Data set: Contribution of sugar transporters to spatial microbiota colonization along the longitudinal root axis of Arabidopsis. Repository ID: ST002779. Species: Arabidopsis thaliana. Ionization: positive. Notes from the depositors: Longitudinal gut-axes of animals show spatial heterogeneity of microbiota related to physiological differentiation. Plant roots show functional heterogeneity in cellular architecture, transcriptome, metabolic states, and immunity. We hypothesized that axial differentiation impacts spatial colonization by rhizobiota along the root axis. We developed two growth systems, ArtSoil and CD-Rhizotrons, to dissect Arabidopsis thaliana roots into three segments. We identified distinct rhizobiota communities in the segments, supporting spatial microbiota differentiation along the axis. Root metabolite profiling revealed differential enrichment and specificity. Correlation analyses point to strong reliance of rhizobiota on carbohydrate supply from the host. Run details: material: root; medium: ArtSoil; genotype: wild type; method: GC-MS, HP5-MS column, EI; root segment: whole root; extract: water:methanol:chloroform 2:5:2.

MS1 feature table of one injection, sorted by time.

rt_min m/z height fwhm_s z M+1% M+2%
10.14 217.104 3.4e3 2 - - -
10.14 241.043 2.8e3 2 - - -
10.15 217.101 3.8e3 2 - - -
10.15 130.062 3.6e3 2 - - -
10.16 248.127 8.2e3 2 1 23 -
10.17 174.109 5.3e3 1 1 20 11
10.19 114.064 2.7e3 3 - - -
10.20 83.022 3.1e3 3 - - -
10.26 69.029 3.6e3 2 - - -
10.27 218.134 5.0e3 1 1 19 9
10.27 130.065 4.6e3 33 - - -
10.33 243.083 1.1e4 2 1 23 9
10.39 117.035 7.3e3 2 - - -
10.39 229.156 6.1e3 2 1 19 8
10.39 129.035 2.7e3 2 - - -
10.39 229.158 4.9e3 2 - - -
10.39 131.038 2.8e3 2 - - -
10.41 218.135 2.8e3 1 - - -
10.47 252.058 5.4e3 2 - - -
10.56 281.045 4.4e3 3 - - -
10.56 326.960 3.0e3 3 1 33 23
10.59 255.082 5.4e3 2 - - -
10.60 71.072 1.5e4 2 - - -
10.60 72.079 1.4e4 2 - - -
10.65 139.066 8.7e3 2 1 13 6
10.65 131.034 3.6e3 19 - - -
10.65 229.114 4.5e3 1 - - -
10.65 74.046 4.3e3 2 - - -
10.66 210.995 3.9e3 1 1 16 11
10.66 179.060 3.1e3 2 - - -
10.76 402.993 3.2e3 2 - - -
10.77 250.982 6.4e3 2 - - -
10.77 344.988 3.7e3 1 - - -
10.77 312.949 3.4e3 2 - - -
10.77 294.935 3.4e3 2 - - -
10.77 384.975 2.1e4 2 1 32 20
10.77 207.029 1.5e4 2 - - -
10.77 265.014 1.5e4 2 1 28 44
10.77 248.984 1.4e4 2 - - -
10.77 222.081 1.3e4 4 - - -
10.77 299.056 9.5e3 2 1 30 22
10.77 223.078 7.0e3 4 - - -
10.77 191.002 6.8e3 2 - - -
10.77 487.066 6.7e3 2 - - -
10.77 285.042 6.3e3 2 - - -
10.77 419.025 6.0e3 2 1 29 -
10.77 330.956 5.6e3 2 1 19 -
10.77 117.019 5.5e3 2 - - -
10.77 310.964 4.5e3 2 - - -
10.77 368.953 4.3e3 2 - - -
10.77 488.067 3.6e3 2 - - -
10.77 249.984 3.6e3 2 - - -
10.77 200.071 3.2e3 2 - - -
10.77 296.922 3.1e3 2 1 32 47
10.77 208.029 3.1e3 2 - - -
10.77 322.998 2.9e3 2 - - -
10.77 271.076 2.8e3 2 1 18 -
10.77 145.082 2.7e3 1 - - -
10.77 98.058 6.1e3 2 1 11 -
10.77 70.065 5.7e3 2 - - -
10.78 71.083 2.8e3 2 - - -
10.80 150.049 2.2e4 1 - - -
10.80 267.105 1.3e4 1 - - -
10.80 129.034 1.3e4 2 - - -
10.80 117.027 1.3e4 2 - - -
10.80 116.062 1.2e4 2 - - -
10.80 193.085 1.1e4 2 1 15 -
10.80 260.084 1.0e4 1 1 24 10
10.80 115.001 9.6e3 1 - - -
10.80 350.133 5.6e3 1 1 28 -
10.80 118.996 5.3e3 1 - - -
10.80 119.031 5.3e3 1 - - -
10.80 70.022 4.7e3 2 - - -
10.80 163.092 4.5e3 2 - - -
10.80 291.113 4.3e3 2 - - -
10.80 60.030 4.1e3 2 - - -
10.80 71.027 3.5e3 2 - - -
10.80 85.044 3.3e3 3 - - -
10.80 152.030 2.9e3 2 - - -
10.80 305.136 2.1e4 1 - - -
10.80 151.031 2.0e4 1 - - -
10.80 177.045 1.9e4 1 - - -
10.80 72.037 1.9e4 2 - - -
10.80 134.029 1.7e4 1 - - -
10.80 203.052 1.3e4 1 - - -
10.80 61.010 1.2e4 2 - - -
10.80 99.021 6.0e3 1 - - -
10.80 173.037 5.1e3 1 - - -
10.80 91.055 5.0e3 2 - - -
10.80 204.087 4.6e3 2 - - -
10.80 205.047 4.5e3 3 - - -
10.80 157.048 3.1e3 1 - - -
10.80 178.042 2.9e3 2 - - -
10.80 127.022 2.9e3 7 - - -
10.80 259.078 2.8e3 2 - - -
10.80 268.105 2.8e3 1 - - -
10.81 135.019 9.4e3 2 - - -
10.82 157.087 4.1e3 2 - - -
10.83 158.062 4.9e3 2 - - -
10.85 97.099 3.5e3 4 1 13 -
10.86 81.068 3.2e3 2 - - -
10.86 67.053 3.1e3 4 - - -
10.87 141.063 5.8e3 2 - - -
10.89 86.040 1.1e4 2 1 12 7
10.89 200.124 7.9e3 2 - - -
10.89 89.040 3.4e3 3 1 10 -
10.89 102.069 3.1e3 3 - - -
10.89 112.055 2.8e3 2 - - -
10.89 128.085 7.3e3 1 - - -
10.89 130.059 4.6e3 4 - - -
10.89 274.182 2.7e3 2 - - -
10.90 100.055 1.7e4 2 - - -
10.90 131.042 3.5e3 1 - - -
10.90 243.093 9.7e3 2 - - -
10.90 117.067 8.0e3 1 - - -
10.90 128.050 6.6e3 2 - - -
10.90 115.078 6.0e3 2 - - -
10.90 116.062 5.9e3 2 - - -
10.90 141.070 5.1e3 2 - - -
10.90 185.061 3.6e3 1 - - -
10.90 101.043 3.6e3 1 - - -
10.90 244.095 2.9e3 1 - - -
10.90 111.042 5.2e3 2 - - -
10.91 83.053 4.8e3 2 - - -
10.91 172.090 3.1e3 2 - - -
10.91 275.107 2.9e3 1 1 23 -
10.92 227.134 4.7e3 3 - - -
10.94 221.080 3.1e3 2 - - -
10.95 87.053 3.1e3 2 - - -
10.96 154.101 4.1e3 2 - - -
10.97 279.108 2.8e3 2 - - -
10.98 83.083 2.5e4 2 1 9 -
10.98 69.067 8.3e3 2 1 12 -
10.98 231.136 3.8e3 1 - - -
10.98 125.093 3.1e3 2 - - -
10.98 155.103 2.5e4 2 1 12 -
10.98 143.050 2.3e4 2 1 14 -
10.98 97.099 2.1e4 2 1 9 -
10.98 127.109 1.1e4 2 1 11 11
10.98 69.031 9.3e3 2 1 12 -
10.98 245.151 8.6e3 2 1 21 -
10.98 117.035 8.3e3 2 - - -
10.98 139.109 7.4e3 2 1 15 -
10.98 215.141 6.8e3 2 - - -
10.98 216.148 6.3e3 2 - - -
10.98 111.114 5.3e3 2 - - -
10.98 129.035 5.1e3 2 - - -
10.98 213.126 4.9e3 2 - - -
10.98 109.098 4.3e3 2 - - -
10.98 145.062 3.7e3 2 - - -
10.98 96.090 2.7e3 2 - - -
11.01 244.126 3.3e3 2 - - -
11.01 191.088 2.2e4 2 1 18 10
11.02 174.109 3.0e3 2 - - -
11.03 267.082 3.8e3 2 - - -
11.05 217.102 5.0e3 2 - - -
11.05 221.081 3.4e3 2 - - -
11.10 176.089 9.2e3 2 - - -
11.10 317.111 2.9e3 2 1 30 -
11.10 128.086 6.9e3 2 - - -
11.11 348.152 4.7e3 2 - - -
11.12 233.252 2.8e3 2 - - -
11.12 116.085 5.9e3 1 - - -
11.12 117.033 1.7e4 2 - - -
11.12 163.094 1.5e4 1 - - -
11.12 306.131 1.5e4 2 1 31 15
11.12 216.082 1.4e4 2 - - -
11.12 160.076 1.2e4 2 1 16 7
11.12 70.025 8.2e3 2 - - -
11.12 334.125 8.0e3 2 1 24 14
11.12 132.031 7.3e3 2 - - -
11.12 292.116 7.2e3 1 1 29 18
11.12 189.125 7.1e3 1 - - -
11.12 101.055 6.9e3 2 - - -
11.12 174.074 6.4e3 1 - - -
11.12 204.088 6.3e3 2 - - -
11.12 349.149 5.8e3 2 1 30 17
11.12 172.088 5.4e3 2 - - -
11.12 245.065 5.2e3 1 - - -
11.12 244.079 4.6e3 1 - - -
11.12 221.083 3.9e3 1 - - -
11.12 205.101 3.0e3 1 - - -
11.13 103.014 3.5e3 1 - - -
11.13 133.041 2.2e4 1 - - -
11.13 131.033 2.0e4 2 - - -
11.13 72.037 8.9e3 3 - - -
11.13 150.050 5.1e3 1 - - -
11.13 115.002 3.1e3 3 - - -
11.13 91.054 2.8e3 3 - - -
11.13 112.056 8.5e3 2 - - -
11.13 114.037 4.3e3 1 - - -
11.14 140.050 2.2e4 3 - - -
11.14 214.067 1.9e4 2 1 20 -
11.14 121.535 1.1e4 2 - - -
11.14 154.066 7.5e3 2 - - -
11.14 66.022 7.2e3 2 - - -
11.14 107.537 5.2e3 2 - - -
11.14 155.074 4.8e3 2 - - -
11.14 273.115 4.7e3 2 1 23 12
11.14 159.078 4.7e3 1 - - -
